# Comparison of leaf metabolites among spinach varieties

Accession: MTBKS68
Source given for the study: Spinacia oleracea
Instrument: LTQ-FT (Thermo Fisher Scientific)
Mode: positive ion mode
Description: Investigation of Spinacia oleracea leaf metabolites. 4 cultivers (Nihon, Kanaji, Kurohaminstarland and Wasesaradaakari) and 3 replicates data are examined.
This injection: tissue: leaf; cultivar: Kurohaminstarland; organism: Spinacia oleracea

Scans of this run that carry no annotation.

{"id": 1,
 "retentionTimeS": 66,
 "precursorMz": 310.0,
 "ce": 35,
 "ions": [[175.1, 32], [177.0, 65], [202.1, 91], [204.1, 196], [208.1, 49], [209.2, 60], [244.1, 306], [245.1, 81], [246.1, 598], [247.1, 79], [268.0, 496], [282.0, 999]]}

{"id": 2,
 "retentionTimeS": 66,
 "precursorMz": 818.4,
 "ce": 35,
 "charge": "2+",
 "ions": [[308.3, 30], [437.4, 30], [441.6, 59], [472.0, 89], [554.0, 50], [571.2, 38], [611.7, 52], [642.2, 53], [665.7, 106], [666.3, 68], [671.4, 44], [680.0, 577], [687.9, 130], [722.5, 196], [727.3, 50], [730.3, 52], [736.6, 680], [744.4, 130], [745.1, 30], [769.6, 36], [777.9, 564], [786.6, 999], [796.1, 51], [801.0, 239], [808.6, 41], [809.3, 40], [994.6, 73], [1065.5, 213], [1066.5, 90], [1136.6, 63], [1164.5, 457], [1165.6, 160], [1180.4, 38], [1221.5, 144], [1222.5, 92], [1358.5, 74]]}

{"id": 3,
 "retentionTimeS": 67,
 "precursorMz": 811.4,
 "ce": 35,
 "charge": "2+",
 "ions": [[308.3, 32], [666.2, 150], [667.0, 39], [679.8, 196], [680.5, 474], [722.6, 46], [723.3, 80], [728.1, 42], [736.9, 999], [738.0, 32], [788.5, 116], [793.6, 82], [794.5, 32], [995.4, 34], [1066.3, 47], [1164.6, 83], [1165.5, 154], [1166.5, 70], [1221.7, 53], [1222.7, 51]]}

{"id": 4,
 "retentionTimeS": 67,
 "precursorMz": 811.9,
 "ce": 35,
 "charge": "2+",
 "ions": [[666.1, 64], [667.0, 133], [680.1, 212], [680.8, 400], [681.4, 92], [722.7, 54], [723.4, 152], [728.6, 52], [736.7, 397], [737.6, 999], [788.9, 224], [794.1, 95], [995.4, 31], [1066.5, 51], [1067.5, 62], [1164.5, 59], [1165.5, 127], [1166.5, 157], [1222.5, 40], [1223.5, 73]]}

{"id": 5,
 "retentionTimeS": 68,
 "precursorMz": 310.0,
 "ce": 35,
 "ions": [[175.0, 39], [177.0, 57], [202.1, 112], [204.0, 215], [208.2, 58], [209.1, 63], [210.1, 31], [211.2, 47], [225.1, 31], [240.0, 41], [244.1, 332], [245.2, 87], [246.1, 687], [247.1, 103], [267.9, 615], [281.5, 170], [282.2, 999]]}

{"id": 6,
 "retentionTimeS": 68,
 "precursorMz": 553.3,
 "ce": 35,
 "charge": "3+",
 "ions": [[425.6, 191], [451.5, 247], [457.1, 365], [460.8, 132], [466.6, 186], [473.6, 146], [481.1, 122], [481.9, 121], [489.8, 108], [498.2, 139], [504.9, 159], [510.8, 123], [519.5, 154], [522.4, 104], [529.6, 102], [533.6, 231], [538.5, 158], [541.7, 402], [547.5, 203], [575.2, 124], [576.3, 147], [583.5, 270], [621.8, 352], [630.4, 191], [631.9, 636], [669.0, 232], [676.6, 645], [681.2, 109], [682.2, 173], [690.2, 999], [691.0, 843], [701.2, 337], [724.7, 106], [732.9, 281], [747.0, 240], [821.5, 116]]}

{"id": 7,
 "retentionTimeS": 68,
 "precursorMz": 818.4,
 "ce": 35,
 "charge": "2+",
 "ions": [[278.1, 32], [408.3, 47], [441.9, 57], [472.2, 65], [571.2, 53], [642.3, 44], [665.7, 189], [666.4, 77], [671.2, 44], [671.9, 38], [680.0, 578], [687.5, 83], [722.3, 67], [722.9, 65], [727.3, 35], [728.1, 36], [736.5, 585], [744.5, 119], [777.8, 306], [778.4, 110], [786.6, 999], [801.1, 183], [808.4, 62], [994.4, 84], [1065.5, 181], [1066.6, 42], [1136.6, 69], [1164.5, 393], [1165.6, 121], [1221.5, 151], [1222.5, 67], [1358.8, 32], [1359.5, 36]]}

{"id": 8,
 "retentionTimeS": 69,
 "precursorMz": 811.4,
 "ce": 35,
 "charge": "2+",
 "ions": [[308.3, 49], [538.3, 30], [665.8, 116], [666.5, 141], [680.1, 792], [681.0, 147], [722.7, 191], [723.5, 33], [727.4, 31], [728.1, 66], [736.3, 769], [737.0, 999], [788.2, 260], [789.0, 72], [793.2, 119], [793.9, 70], [801.7, 40], [994.5, 58], [995.5, 30], [1065.5, 104], [1066.5, 73], [1164.5, 234], [1165.5, 168], [1166.5, 41], [1221.5, 106], [1222.5, 87]]}

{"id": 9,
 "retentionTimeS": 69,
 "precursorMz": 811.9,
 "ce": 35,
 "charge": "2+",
 "ions": [[666.3, 110], [666.9, 102], [667.5, 38], [680.2, 245], [680.9, 525], [722.9, 109], [723.6, 147], [728.1, 39], [728.9, 43], [736.8, 575], [737.5, 999], [788.9, 294], [793.8, 77], [794.5, 99], [995.5, 31], [996.4, 30], [1065.5, 39], [1066.5, 60], [1067.5, 60], [1164.6, 73], [1165.6, 122], [1166.5, 174], [1167.5, 37], [1222.6, 61], [1223.6, 73]]}

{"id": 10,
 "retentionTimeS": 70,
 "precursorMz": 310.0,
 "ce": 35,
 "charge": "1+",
 "ions": [[177.2, 43], [180.1, 31], [202.1, 94], [204.0, 179], [208.1, 42], [209.2, 41], [210.2, 30], [240.0, 32], [244.1, 316], [246.0, 666], [247.0, 65], [267.9, 544], [282.0, 999]]}

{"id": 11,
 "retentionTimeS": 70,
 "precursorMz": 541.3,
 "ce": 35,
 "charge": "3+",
 "ions": [[491.4, 122], [497.7, 45], [509.6, 84], [525.4, 84], [679.7, 47], [736.5, 999], [737.5, 53]]}

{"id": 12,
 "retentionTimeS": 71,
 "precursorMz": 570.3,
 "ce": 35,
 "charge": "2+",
 "ions": [[483.0, 60], [492.0, 52], [505.8, 50], [539.3, 41], [539.9, 33], [541.5, 999], [561.5, 106]]}
